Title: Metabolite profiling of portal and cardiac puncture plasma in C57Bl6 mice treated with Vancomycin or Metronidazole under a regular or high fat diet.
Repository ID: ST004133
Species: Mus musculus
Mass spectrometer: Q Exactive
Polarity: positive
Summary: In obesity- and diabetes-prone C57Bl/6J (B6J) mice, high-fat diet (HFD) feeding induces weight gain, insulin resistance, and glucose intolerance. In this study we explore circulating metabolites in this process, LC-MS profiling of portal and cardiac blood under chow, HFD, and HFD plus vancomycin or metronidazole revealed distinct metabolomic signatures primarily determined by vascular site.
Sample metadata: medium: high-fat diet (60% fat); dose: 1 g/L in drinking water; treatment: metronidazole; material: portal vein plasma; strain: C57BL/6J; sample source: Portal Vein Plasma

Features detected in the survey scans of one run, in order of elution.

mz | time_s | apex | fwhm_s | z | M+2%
531.403 | 99 | 1.5e6 | 4 | 1 | -
376.267 | 99 | 8.5e5 | 3 | 1 | -
373.256 | 99 | 8.1e5 | 3 | - | -
359.240 | 99 | 7.8e5 | 3 | - | -
753.432 | 99 | 3.1e5 | 3 | 1 | -
501.340 | 99 | 2.9e5 | 5 | - | -
534.326 | 99 | 2.8e5 | 4 | - | -
442.168 | 99 | 2.6e5 | 3 | - | -
116.052 | 99 | 2.5e5 | 4 | - | -
563.358 | 99 | 2.4e5 | 4 | - | -
171.137 | 99 | 2.3e5 | 6 | - | -
184.096 | 99 | 2.3e5 | 3 | - | -
446.308 | 99 | 3.1e6 | 5 | 1 | -
662.406 | 99 | 2.8e6 | 3 | 1 | 10
734.462 | 99 | 2.1e6 | 3 | - | -
504.351 | 99 | 1.1e6 | 4 | 1 | -
590.422 | 99 | 1.1e6 | 4 | 1 | -
362.251 | 99 | 7.5e5 | 6 | - | -
660.390 | 99 | 7.4e5 | 4 | 1 | -
429.282 | 99 | 6.7e5 | 3 | - | -
487.324 | 99 | 5.1e5 | 3 | - | -
604.438 | 99 | 4.8e5 | 4 | 1 | -
223.168 | 99 | 4.3e5 | 4 | - | -
774.493 | 99 | 3.2e5 | 4 | 1 | -
667.361 | 99 | 2.7e5 | 2 | - | -
573.396 | 99 | 2.6e5 | 2 | - | -
269.246 | 99 | 2.4e5 | 4 | - | -
490.335 | 100 | 3.4e6 | 3 | 1 | 5
303.230 | 100 | 2.6e6 | 3 | 1 | -
473.308 | 100 | 2.4e6 | 3 | - | -
648.390 | 100 | 1.5e6 | 3 | 1 | -
559.380 | 100 | 1.5e6 | 3 | 1 | 10
674.405 | 100 | 7.3e5 | 4 | 1 | -
541.370 | 100 | 6.5e5 | 3 | 1 | -
263.126 | 100 | 6.1e5 | 10 | 1 | -
374.251 | 100 | 4.4e5 | 8 | - | -
500.318 | 100 | 3.5e5 | 4 | 1 | -
578.255 | 100 | 3.4e5 | 4 | - | -
648.426 | 100 | 3.1e5 | 5 | 1 | -
264.052 | 100 | 3.0e5 | 3 | - | -
